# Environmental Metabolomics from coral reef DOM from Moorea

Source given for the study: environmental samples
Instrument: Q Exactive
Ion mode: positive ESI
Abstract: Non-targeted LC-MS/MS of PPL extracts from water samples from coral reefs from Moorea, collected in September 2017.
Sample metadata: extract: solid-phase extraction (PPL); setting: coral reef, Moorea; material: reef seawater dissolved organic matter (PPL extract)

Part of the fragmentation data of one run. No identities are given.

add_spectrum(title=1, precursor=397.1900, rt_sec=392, mz=[109.0648, 135.0806, 145.1011, 173.0965, 187.1124, 213.1285, 217.1229, 241.1234, 255.1383, 259.1330, 273.1485, 287.1278, 301.1433, 305.1387, 315.1595, 319.1547, 333.1697, 347.1502, 361.1649, 362.1681, 379.1758, 380.1781], rel_int=[528, 544, 529, 496, 541, 519, 537, 690, 785, 615, 652, 557, 999, 497, 545, 746, 547, 697, 581, 576, 768, 494])

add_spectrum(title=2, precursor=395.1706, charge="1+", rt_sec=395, mz=[157.1017, 173.0958, 211.1124, 215.1079, 225.1280, 229.1228, 239.1439, 243.1385, 253.1230, 257.1185, 271.1331, 285.1486, 299.1279, 299.1643, 317.1387, 331.1541, 335.1496, 345.1345, 359.1494, 363.1403, 377.1567, 395.1669], rel_int=[289, 245, 304, 245, 274, 333, 246, 262, 255, 307, 429, 297, 319, 309, 460, 352, 244, 259, 296, 262, 484, 999])

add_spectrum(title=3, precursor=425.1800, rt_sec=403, mz=[105.0696, 107.0859, 109.0651, 133.1012, 145.1015, 171.1172, 199.1121, 227.1068, 241.1228, 255.1378, 269.1175, 283.1333, 287.1277, 301.1435, 315.1226, 315.1588, 329.1387, 347.1494, 375.1418, 390.1582, 407.1649, 425.1751], rel_int=[317, 363, 349, 333, 372, 332, 361, 400, 499, 390, 363, 313, 339, 377, 344, 383, 426, 450, 337, 316, 314, 999])

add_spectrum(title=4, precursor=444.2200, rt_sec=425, mz=[99.0442, 229.1229, 243.1389, 271.1331, 275.1282, 289.1431, 299.1277, 303.1220, 313.1429, 317.1383, 331.1538, 335.1490, 345.1703, 349.1646, 359.1489, 367.1777, 377.1595, 377.2050, 391.1735, 395.1720, 409.1870, 427.1996], rel_int=[484, 473, 388, 497, 474, 387, 621, 407, 384, 634, 729, 575, 407, 999, 624, 423, 945, 390, 612, 767, 755, 408])

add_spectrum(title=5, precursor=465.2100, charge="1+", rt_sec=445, mz=[89.0598, 95.0856, 99.0441, 105.0698, 107.0855, 109.0649, 117.0547, 119.0857, 123.0805, 135.0805, 159.0807, 159.1173, 173.0964, 199.1122, 267.1377, 309.1479, 327.1589, 355.1542, 369.1687, 387.1798, 433.1454, 433.1902], rel_int=[999, 741, 913, 851, 863, 725, 857, 938, 754, 831, 715, 806, 978, 674, 796, 943, 745, 737, 738, 684, 741, 764])

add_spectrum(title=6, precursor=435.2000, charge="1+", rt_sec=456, mz=[93.0700, 95.0855, 107.0856, 109.0648, 119.0855, 121.0650, 121.1013, 135.0806, 145.1012, 171.1166, 183.1171, 225.1277, 269.1543, 297.1485, 311.1262, 311.1635, 325.1433, 339.1598, 357.1692, 385.1649, 403.1782, 417.1880], rel_int=[638, 609, 605, 658, 906, 592, 632, 602, 646, 636, 587, 618, 572, 687, 575, 703, 687, 649, 999, 610, 693, 669])

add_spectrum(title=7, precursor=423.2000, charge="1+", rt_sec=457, mz=[107.0854, 135.0809, 145.1013, 157.1014, 159.1169, 171.1167, 175.1116, 183.1165, 225.1277, 229.1232, 253.1222, 285.1486, 295.1325, 299.1643, 309.1543, 313.1426, 327.1591, 331.1539, 345.1700, 373.1655, 391.1783, 423.2057], rel_int=[516, 440, 448, 457, 480, 449, 443, 486, 539, 454, 545, 656, 465, 513, 522, 605, 749, 485, 717, 662, 458, 999])

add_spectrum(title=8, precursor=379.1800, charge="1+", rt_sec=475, mz=[121.1014, 157.1013, 171.1169, 173.0959, 213.1279, 227.1069, 227.1428, 241.1226, 255.1384, 259.1320, 269.1193, 269.1526, 273.1478, 283.1682, 287.1273, 287.1636, 301.1427, 301.1793, 319.1540, 329.1740, 347.1474, 361.1658], rel_int=[596, 681, 639, 678, 629, 751, 648, 836, 943, 684, 662, 682, 878, 790, 725, 609, 999, 708, 621, 750, 851, 611])

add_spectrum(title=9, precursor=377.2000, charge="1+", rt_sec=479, mz=[119.0853, 133.1014, 157.1015, 159.1164, 183.1170, 211.1133, 225.1284, 239.1074, 239.1429, 243.1379, 257.1534, 267.1389, 281.1536, 285.1489, 299.1641, 313.1794, 317.1752, 327.1593, 341.1770, 345.1711, 359.1854, 377.1965], rel_int=[317, 308, 351, 353, 389, 313, 348, 322, 309, 315, 358, 376, 365, 377, 624, 366, 323, 454, 318, 430, 603, 999])

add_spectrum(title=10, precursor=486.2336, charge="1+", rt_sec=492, mz=[99.0441, 109.0648, 123.0806, 147.0809, 211.1122, 225.1281, 271.1334, 285.1486, 299.1268, 313.1430, 317.1381, 327.1217, 331.1537, 341.1383, 359.1490, 373.1651, 377.1588, 387.1434, 391.1729, 419.1643, 433.2229, 437.1741], rel_int=[885, 418, 387, 374, 352, 347, 423, 410, 518, 435, 425, 384, 511, 594, 999, 417, 576, 415, 733, 713, 360, 815])

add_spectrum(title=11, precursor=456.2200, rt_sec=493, mz=[81.0702, 99.0443, 117.0548, 255.1387, 269.1181, 283.1330, 301.1435, 315.1588, 329.1382, 329.1747, 343.1543, 347.1492, 357.1316, 361.1651, 379.1757, 389.1545, 389.1970, 393.1934, 407.1647, 421.1757, 439.1968, 447.3446], rel_int=[384, 423, 999, 386, 395, 410, 617, 402, 541, 383, 387, 542, 417, 600, 517, 749, 445, 399, 749, 594, 474, 376])

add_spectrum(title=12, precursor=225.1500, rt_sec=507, mz=[83.0855, 100.1118, 143.1176, 225.1494], rel_int=[136, 999, 184, 36])
